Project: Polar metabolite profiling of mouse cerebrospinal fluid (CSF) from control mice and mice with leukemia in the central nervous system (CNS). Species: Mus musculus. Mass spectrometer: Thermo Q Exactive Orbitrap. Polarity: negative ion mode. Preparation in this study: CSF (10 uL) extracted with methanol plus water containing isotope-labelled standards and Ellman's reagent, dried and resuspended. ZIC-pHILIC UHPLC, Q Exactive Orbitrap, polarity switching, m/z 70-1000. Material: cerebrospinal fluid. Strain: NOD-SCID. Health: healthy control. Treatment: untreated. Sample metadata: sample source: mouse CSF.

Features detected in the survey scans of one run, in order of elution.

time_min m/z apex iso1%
8.99 168.013 1.6e6 -
8.99 341.037 1.5e6 -
8.99 369.014 1.3e6 -
8.99 215.056 1.3e6 -
8.99 233.067 1.2e6 -
8.99 419.084 1.1e6 -
8.99 219.034 1.0e6 -
8.99 269.014 7.9e5 -
8.99 236.078 6.6e5 -
8.99 361.078 6.5e5 -
8.99 226.013 6.5e5 -
8.99 235.065 6.5e5 -
8.99 273.073 6.2e5 -
8.99 250.057 5.7e5 -
8.99 366.038 5.6e5 -
8.99 333.083 5.1e5 -
9.01 331.073 3.4e6 -
9.01 371.030 6.4e5 -
9.01 288.045 6.3e5 -
9.01 397.111 5.0e5 -
9.01 345.068 3.8e6 -
9.01 373.045 3.3e6 14
9.01 229.977 3.3e6 -
9.01 355.035 2.4e6 18
9.01 223.046 1.2e6 -
9.01 396.025 1.0e6 -
9.01 451.022 9.9e5 -
9.01 352.069 8.6e5 -
9.01 397.080 6.9e5 -
9.01 275.093 6.8e5 -
9.01 363.094 6.6e5 -
9.01 169.062 6.2e5 -
9.01 295.067 5.9e5 -
9.01 355.069 5.1e5 -
9.01 239.020 5.0e5 -
9.03 294.083 5.2e5 -
9.04 287.041 4.4e6 -
9.04 353.072 2.6e6 22
9.04 193.035 2.3e6 -
9.04 165.098 2.2e6 -
9.04 329.073 2.1e6 -
9.04 339.058 2.1e6 -
9.04 343.042 1.9e6 -
9.04 222.999 1.8e6 -
9.04 347.063 1.3e6 -
9.04 192.052 1.2e6 -
9.04 355.058 1.1e6 -
9.04 284.041 9.1e5 -
9.04 155.018 8.9e5 -
9.04 535.097 8.8e5 -
9.04 246.062 8.8e5 -
9.04 276.073 8.4e5 -
9.04 339.240 7.8e5 -
9.04 84.770 7.2e5 -
9.04 368.089 7.0e5 -
9.04 253.057 6.3e5 -
9.04 263.022 5.6e5 -
9.04 315.036 5.5e5 -
9.04 313.067 5.2e5 -
9.04 336.074 5.0e5 -
9.04 437.094 4.7e5 -
9.04 334.059 4.4e5 -
9.06 299.041 6.0e5 -
9.07 88.040 4.5e6 -
9.07 262.057 3.1e6 -
9.07 291.072 3.0e6 -
9.07 352.094 2.9e6 -
9.07 351.094 2.8e6 -
9.07 339.096 2.8e6 -
9.07 141.019 2.6e6 -
9.07 138.020 2.4e6 -
9.07 131.035 1.7e6 -
9.07 320.063 1.6e6 -
9.07 249.025 1.6e6 -
9.07 403.052 1.2e6 -
9.07 302.052 1.1e6 -
9.07 497.096 1.1e6 -
9.07 343.033 1.0e6 -
9.07 82.954 9.0e5 -
9.07 202.036 7.7e5 -
9.07 181.014 7.0e5 -
9.07 339.036 7.0e5 -
9.07 527.043 7.0e5 -
9.07 315.094 6.8e5 -
9.07 351.056 5.7e5 -
9.07 274.057 5.6e5 -
9.07 412.099 5.4e5 -
9.07 380.037 5.1e5 -
9.07 469.101 4.9e5 -
9.07 455.050 4.9e5 -
9.07 536.045 4.8e5 -
9.07 483.117 4.5e5 -
9.09 354.057 4.8e6 -
9.09 338.063 4.7e6 -
9.09 143.035 4.3e6 -
9.09 161.046 4.2e6 -
9.09 142.015 3.3e6 -
9.09 467.086 3.0e6 14
9.09 367.069 2.9e6 -
9.09 411.095 2.2e6 -
9.09 153.031 2.2e6 -
9.09 191.037 1.8e6 -
9.09 364.992 1.8e6 -
9.09 354.093 1.7e6 -
9.09 276.988 1.6e6 -
9.09 259.985 1.5e6 -
9.09 586.993 1.5e6 -
9.09 428.030 1.2e6 27
9.09 278.057 1.2e6 -
9.09 309.916 1.2e6 -
9.09 426.938 1.1e6 -
9.09 149.046 9.2e5 -
9.09 260.992 9.0e5 -
9.09 389.073 8.9e5 -
9.09 451.090 8.8e5 -
9.09 366.074 8.6e5 -
9.09 214.049 8.0e5 -
9.09 365.073 7.6e5 -
9.09 421.080 7.2e5 -
9.09 392.065 6.6e5 -
9.09 625.950 6.4e5 -
9.09 466.089 6.4e5 -
9.09 406.100 5.8e5 -
9.09 189.041 5.3e5 -
9.09 371.063 5.2e5 -
9.09 183.030 5.1e5 -
9.09 351.084 5.1e5 -
9.09 507.080 4.7e5 -
9.09 272.041 4.5e5 -
9.11 257.982 1.4e6 -
9.11 457.084 5.5e5 -
9.11 441.095 4.6e5 -
9.12 233.030 1.2e6 -
9.12 95.014 1.1e6 -
9.12 280.068 1.0e6 -
9.12 376.061 1.0e6 -
9.12 391.069 8.1e5 -
9.12 322.087 8.0e5 -
9.12 325.058 7.5e5 -
9.12 205.035 6.7e5 -
9.12 359.120 6.5e5 -
9.12 381.104 6.5e5 -
9.12 417.068 6.5e5 -
9.12 509.096 5.7e5 -
9.12 368.073 5.5e5 -
9.12 244.046 5.2e5 -
9.12 261.025 5.0e5 -
9.14 438.094 2.9e6 -
9.14 381.085 2.4e6 -
9.14 267.061 7.1e5 -
9.15 419.064 5.7e6 -
9.15 263.041 2.9e6 -
9.15 393.068 1.9e6 -
9.15 418.068 1.7e6 -
9.15 453.106 1.6e6 -
9.15 436.081 1.5e6 -
9.15 377.054 1.5e6 -
9.15 385.042 1.4e6 -
9.15 221.030 1.2e6 -
9.15 282.062 1.2e6 -
9.15 241.036 1.0e6 -
9.15 453.070 9.9e5 -
9.15 380.065 9.5e5 -
9.15 383.064 7.0e5 -
9.15 211.025 6.9e5 -
9.15 197.996 6.8e5 -
9.15 523.112 6.1e5 -
9.15 367.088 6.0e5 -
9.15 184.062 5.9e5 -
9.15 178.992 5.8e5 -
9.15 245.040 5.5e5 -
9.15 366.086 4.8e5 -
9.15 433.099 4.7e5 -
9.15 452.109 4.6e5 -
9.15 268.083 4.4e5 -
9.17 395.064 1.0e6 -
9.17 125.024 3.9e6 -
9.17 246.034 2.3e6 -
9.17 350.082 2.0e6 -
9.17 158.046 1.5e6 -
9.17 266.088 1.5e6 -
9.17 293.069 1.1e6 -
9.17 115.040 1.0e6 -
9.17 420.068 9.4e5 -
9.17 260.041 9.0e5 -
9.17 220.046 6.8e5 -
9.17 222.062 6.6e5 -
9.17 465.105 5.3e5 -
9.17 395.047 5.1e5 -
9.17 237.125 4.4e5 -
9.19 333.048 1.2e6 -
9.19 391.052 8.5e5 -
9.20 437.075 2.0e6 26
9.20 145.009 1.2e6 -
9.20 389.054 1.2e6 -
9.20 325.126 1.1e6 -
9.20 197.977 7.7e5 -
9.20 160.033 6.8e5 -
9.20 363.057 6.4e5 -
9.20 200.986 6.2e5 -
